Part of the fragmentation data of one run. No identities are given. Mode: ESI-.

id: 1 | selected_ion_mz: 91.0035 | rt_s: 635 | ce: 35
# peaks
peak(75.5362, 100)
peak(70.3412, 81)
peak(61.8327, 86)
peak(58.8098, 83)
END

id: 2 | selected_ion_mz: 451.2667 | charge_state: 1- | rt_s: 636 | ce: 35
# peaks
peak(451.2646, 13)
peak(283.2630, 25)
peak(254.2194, 100)
peak(253.2161, 35)
END

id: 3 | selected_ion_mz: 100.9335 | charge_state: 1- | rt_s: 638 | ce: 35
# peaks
peak(100.9328, 100)
peak(96.8373, 44)
peak(84.0428, 38)
peak(72.0495, 46)
peak(61.6839, 43)
peak(56.5301, 38)
peak(50.6243, 38)
peak(50.6206, 36)
END

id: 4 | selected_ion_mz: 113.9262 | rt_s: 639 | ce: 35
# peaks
peak(113.9255, 78)
peak(102.4363, 6)
peak(97.9307, 100)
peak(73.5858, 7)
peak(73.2512, 6)
peak(68.6906, 7)
peak(59.5836, 6)
peak(50.6380, 6)
END

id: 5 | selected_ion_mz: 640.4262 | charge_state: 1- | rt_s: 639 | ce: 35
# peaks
peak(130.9434, 53)
peak(100.9330, 100)
END

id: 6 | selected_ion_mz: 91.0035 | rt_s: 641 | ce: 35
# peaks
peak(73.9761, 94)
peak(60.8794, 100)
peak(53.2548, 98)
peak(50.5658, 91)
END

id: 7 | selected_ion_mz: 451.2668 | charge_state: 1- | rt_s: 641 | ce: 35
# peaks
peak(451.2635, 36)
peak(283.2632, 12)
peak(254.2196, 100)
peak(253.2162, 36)
peak(196.0370, 8)
peak(140.0111, 3)
peak(78.9585, 6)
END

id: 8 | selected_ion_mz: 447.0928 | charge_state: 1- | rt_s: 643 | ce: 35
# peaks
peak(401.0847, 42)
peak(329.0453, 100)
peak(311.1670, 44)
peak(311.0343, 28)
peak(309.0385, 16)
peak(279.2313, 28)
peak(231.0111, 14)
peak(175.0196, 33)
peak(173.0239, 16)
peak(155.0136, 40)
peak(133.0116, 19)
peak(105.0170, 30)
peak(96.9920, 41)
peak(94.9962, 15)
END

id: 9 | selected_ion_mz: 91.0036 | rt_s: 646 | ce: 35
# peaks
peak(77.6251, 100)
peak(64.5576, 84)
peak(51.1451, 84)
END

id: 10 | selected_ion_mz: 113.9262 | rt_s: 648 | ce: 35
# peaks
peak(113.9255, 70)
peak(107.9673, 6)
peak(97.9307, 100)
peak(76.0177, 6)
END

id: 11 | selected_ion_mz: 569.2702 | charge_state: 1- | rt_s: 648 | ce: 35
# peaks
peak(569.2669, 7)
peak(501.2792, 90)
peak(500.2761, 5)
peak(304.2348, 100)
peak(303.2315, 35)
peak(260.2451, 9)
peak(259.2428, 4)
peak(253.2160, 3)
peak(214.0477, 6)
peak(168.0421, 8)
peak(152.9950, 6)
peak(130.9432, 3)
peak(100.9328, 4)
peak(78.9584, 7)
END

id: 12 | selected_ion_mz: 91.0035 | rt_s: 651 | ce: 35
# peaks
peak(64.7082, 89)
peak(61.6264, 89)
peak(59.8775, 100)
peak(57.1271, 96)
peak(51.8131, 88)
peak(50.5715, 97)
END

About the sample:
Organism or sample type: Homo sapiens
Acquired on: Thermo Fusion Tribrid Orbitrap
Run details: clinical group: ulcerative colitis; treatment: before FMT-AID; material: colon biopsy; sample source: Biopsy; chromatography: Reversed phase; ACQUITY UPLC CSH C18 (100 x 1 mm, 1.7 um)
Title: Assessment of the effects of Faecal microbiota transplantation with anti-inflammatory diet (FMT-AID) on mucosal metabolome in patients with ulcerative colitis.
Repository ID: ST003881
